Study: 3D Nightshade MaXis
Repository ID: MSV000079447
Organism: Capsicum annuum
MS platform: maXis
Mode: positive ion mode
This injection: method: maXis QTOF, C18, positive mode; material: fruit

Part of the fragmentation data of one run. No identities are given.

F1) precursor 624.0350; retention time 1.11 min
289.9406 (19)
331.9527 (37)
353.9557 (29)
393.9685 (43)
413.9777 (35)
415.9717 (47)
455.9835 (31)
475.9910 (41)
477.9871 (55)
540.0045 (173)
541.0045 (40)
558.0162 (35)
622.0302 (999)
624.0367 (28)

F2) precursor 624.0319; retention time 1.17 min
289.9405 (30)
309.9480 (23)
311.9437 (22)
331.9512 (29)
351.9579 (35)
393.9676 (41)
413.9764 (42)
415.9712 (25)
455.9806 (31)
475.9947 (39)
477.9864 (75)
540.0051 (152)
558.0157 (59)
622.0297 (999)

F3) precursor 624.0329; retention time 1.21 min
271.9357 (20)
289.9400 (22)
331.9513 (34)
351.9594 (33)
393.9690 (37)
413.9712 (21)
415.9690 (28)
455.9896 (41)
475.9933 (36)
477.9902 (62)
540.0063 (169)
558.0184 (64)
622.0292 (999)
624.0303 (23)

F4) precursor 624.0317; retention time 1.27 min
287.9457 (26)
289.9435 (32)
331.9503 (40)
373.9675 (21)
393.9655 (44)
413.9777 (33)
415.9709 (29)
455.9832 (58)
475.9935 (37)
477.9896 (53)
540.0033 (151)
541.0094 (34)
558.0141 (41)
622.0293 (999)

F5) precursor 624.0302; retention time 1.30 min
289.9399 (20)
351.9579 (20)
352.9448 (16)
393.9684 (50)
413.9749 (35)
415.9721 (42)
455.9851 (25)
475.9944 (35)
477.9868 (63)
540.0067 (141)
541.0078 (26)
558.0146 (53)
622.0285 (999)
624.0349 (37)

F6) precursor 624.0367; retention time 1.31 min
289.9392 (22)
331.9514 (33)
351.9572 (28)
393.9700 (52)
413.9725 (37)
415.9690 (29)
455.9866 (37)
475.9958 (68)
477.9890 (69)
540.0049 (204)
541.0009 (34)
558.0144 (54)
622.0302 (999)
624.0307 (28)

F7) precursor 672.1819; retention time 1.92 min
147.0429 (57)
165.0532 (127)
187.0340 (28)
264.0519 (43)
265.1523 (30)
344.1328 (42)
349.0868 (999)
350.0923 (108)
365.0536 (206)
366.0615 (26)
383.0599 (44)

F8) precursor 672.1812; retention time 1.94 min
97.0274 (30)
145.0487 (39)
147.0439 (82)
165.0539 (127)
187.0388 (31)
192.0370 (64)
349.0869 (999)
350.0896 (138)
365.0525 (259)
366.0510 (54)
383.0591 (36)
529.0920 (37)

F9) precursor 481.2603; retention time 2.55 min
119.0500 (30)
175.0704 (31)
481.2607 (999)

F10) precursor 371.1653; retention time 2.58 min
99.0803 (48)
109.1004 (59)
135.1160 (69)
137.0977 (79)
155.1076 (72)
175.1430 (98)
193.1589 (74)
211.1647 (120)
371.1664 (999)

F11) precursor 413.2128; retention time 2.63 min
147.0414 (50)
411.2038 (127)
413.2123 (999)

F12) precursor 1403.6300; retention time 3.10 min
127.0386 (127)
145.0490 (315)
163.0582 (387)
271.2041 (295)
272.2068 (97)
289.2141 (999)
290.2169 (256)
325.1091 (259)
413.3022 (87)
431.3125 (304)
432.3185 (83)
451.2695 (181)
452.2709 (110)
593.3687 (201)

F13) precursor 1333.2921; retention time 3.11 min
127.0397 (11)
231.0464 (10)
287.0530 (999)
288.0562 (173)
289.0571 (20)
535.1061 (69)
536.1114 (28)
581.1502 (17)
667.1489 (181)
668.1531 (61)
669.1548 (13)

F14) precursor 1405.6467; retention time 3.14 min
127.0391 (88)
145.0494 (436)
161.1310 (74)
163.0594 (403)
271.2035 (165)
289.2143 (999)
290.2166 (170)
325.1105 (282)
415.3185 (99)
433.3298 (285)
434.3326 (75)
451.2661 (204)
595.3826 (153)
757.4368 (79)

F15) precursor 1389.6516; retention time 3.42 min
97.0310 (119)
127.0386 (179)
145.0484 (637)
161.1311 (137)
163.0588 (574)
255.2085 (545)
273.2194 (999)
274.2217 (236)
325.1099 (333)
417.3334 (457)
418.3357 (200)
435.2708 (243)
579.3878 (338)
580.3856 (152)

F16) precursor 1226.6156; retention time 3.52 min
107.0872 (54)
127.0389 (53)
144.1023 (151)
145.0487 (89)
147.0646 (49)
306.1545 (102)
450.1936 (128)
451.1973 (48)
466.1900 (180)
468.2068 (999)
469.2087 (204)
470.2116 (51)
623.2699 (64)
1226.6222 (98)

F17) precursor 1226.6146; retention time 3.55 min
127.0412 (59)
129.0541 (124)
144.1020 (134)
145.0484 (83)
215.1779 (73)
246.1320 (64)
306.1541 (132)
450.1982 (276)
451.1960 (90)
466.1884 (232)
468.2057 (999)
469.2108 (265)
623.2611 (112)
1226.6084 (114)

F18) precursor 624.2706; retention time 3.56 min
177.0530 (134)
287.0527 (385)
288.0572 (69)
289.0514 (119)
289.9408 (40)
357.2011 (56)
393.9679 (49)
413.9758 (71)
475.9930 (80)
477.9874 (83)
540.0031 (226)
558.0157 (47)
622.0281 (999)
624.2650 (42)

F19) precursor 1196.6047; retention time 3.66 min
129.0548 (53)
130.0868 (55)
145.0504 (58)
256.1149 (79)
274.1282 (53)
292.1367 (196)
400.1569 (100)
418.1691 (104)
436.1798 (317)
437.1794 (56)
454.1894 (999)
455.1924 (214)
456.1950 (57)
1196.6095 (71)

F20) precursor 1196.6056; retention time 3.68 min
129.0536 (43)
130.0856 (95)
238.1048 (47)
256.1147 (85)
292.1369 (223)
293.1417 (55)
400.1575 (56)
418.1675 (77)
436.1804 (259)
437.1780 (73)
454.1898 (999)
455.1951 (266)
456.1959 (51)
1196.6027 (67)

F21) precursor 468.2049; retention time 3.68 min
144.1029 (123)
177.0524 (65)
288.1469 (61)
306.1512 (100)
450.1974 (153)
451.1920 (52)
468.2065 (999)

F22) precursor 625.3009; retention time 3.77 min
121.1029 (67)
145.0480 (82)
157.0966 (104)
161.1300 (87)
177.0519 (71)
256.2118 (54)
283.2048 (89)
301.2160 (87)
475.9960 (77)
477.9824 (60)
540.0032 (158)
558.0175 (88)
622.0281 (999)
623.0311 (339)

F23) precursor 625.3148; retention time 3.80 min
127.0382 (63)
159.1167 (68)
161.1289 (71)
201.1597 (55)
267.9375 (50)
289.9410 (50)
301.2170 (79)
393.9662 (60)
455.9878 (60)
475.9912 (51)
540.0093 (179)
558.0201 (119)
622.0273 (999)
623.0295 (355)

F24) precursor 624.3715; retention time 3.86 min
145.1003 (27)
304.1335 (35)
306.1523 (52)
393.9706 (53)
413.9708 (26)
455.9829 (34)
457.9839 (28)
475.9888 (40)
477.9850 (48)
540.0037 (155)
541.0084 (36)
558.0151 (73)
622.0294 (999)
624.3715 (47)

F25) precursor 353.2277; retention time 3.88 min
207.0641 (65)
351.2119 (167)
353.2278 (999)

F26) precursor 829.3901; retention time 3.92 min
120.0815 (60)
137.0696 (66)
146.0605 (49)
222.1581 (49)
250.1537 (999)
251.1557 (129)
293.1275 (48)
310.1888 (162)
312.2059 (62)
338.1843 (141)
356.1914 (61)
363.0828 (42)
474.1970 (48)
829.3893 (78)

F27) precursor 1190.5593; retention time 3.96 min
106.0297 (135)
124.0396 (290)
127.0401 (83)
129.0567 (107)
250.0698 (545)
251.0711 (78)
252.0816 (97)
268.0803 (999)
269.0816 (144)
430.1331 (887)
431.1393 (178)
448.1450 (250)
449.1442 (100)
451.1039 (139)

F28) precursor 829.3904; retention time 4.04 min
120.0809 (92)
137.0707 (127)
146.0596 (101)
209.1296 (68)
250.1532 (999)
251.1552 (145)
309.1222 (70)
310.1884 (167)
312.2050 (97)
338.1831 (135)
339.1857 (74)
356.1949 (107)
723.3373 (81)
829.3908 (132)

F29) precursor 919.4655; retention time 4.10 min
117.0340 (18)
129.0534 (18)
137.0608 (21)
145.0285 (91)
145.0999 (20)
177.0533 (999)
178.0565 (134)
179.0567 (16)
231.0632 (38)
271.2387 (24)
287.0903 (27)
305.0991 (173)
306.1049 (39)
323.1094 (129)

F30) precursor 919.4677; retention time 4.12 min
111.0435 (45)
145.0284 (191)
173.1280 (42)
175.1438 (52)
177.0541 (999)
178.0579 (48)
231.0627 (67)
271.2343 (45)
292.1396 (44)
305.0994 (172)
323.1069 (88)
565.9559 (47)
677.9762 (33)
789.9904 (50)

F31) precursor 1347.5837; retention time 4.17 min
127.0405 (43)
137.0573 (72)
145.0279 (50)
145.0501 (24)
177.0538 (999)
178.0572 (112)
231.0600 (67)
247.0559 (65)
271.2417 (30)
305.1004 (514)
306.1030 (87)
307.1050 (22)
323.1105 (303)
324.1119 (63)

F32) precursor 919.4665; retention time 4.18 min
117.0311 (19)
137.0592 (25)
145.0277 (79)
177.0531 (999)
178.0563 (94)
179.0604 (32)
201.1641 (17)
231.0644 (37)
247.0584 (28)
305.0983 (173)
306.1037 (38)
323.1079 (87)
677.9647 (19)
789.9789 (21)

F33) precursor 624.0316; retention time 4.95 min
311.9486 (25)
331.9544 (32)
373.9626 (24)
393.9694 (34)
395.9606 (24)
413.9754 (25)
455.9844 (50)
457.9816 (29)
475.9940 (54)
477.9911 (68)
540.0059 (140)
558.0143 (64)
622.0289 (999)
624.0262 (22)

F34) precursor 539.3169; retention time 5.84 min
522.3370 (55)
539.3179 (999)

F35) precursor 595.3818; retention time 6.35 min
595.3807 (999)

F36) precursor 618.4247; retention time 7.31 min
109.0989 (491)
133.1007 (565)
145.1013 (482)
147.1176 (562)
157.1030 (437)
160.0882 (999)
209.1311 (427)
221.1482 (787)
299.1964 (443)
393.9674 (511)
455.9882 (543)
477.9854 (780)
540.0031 (887)
558.0160 (684)
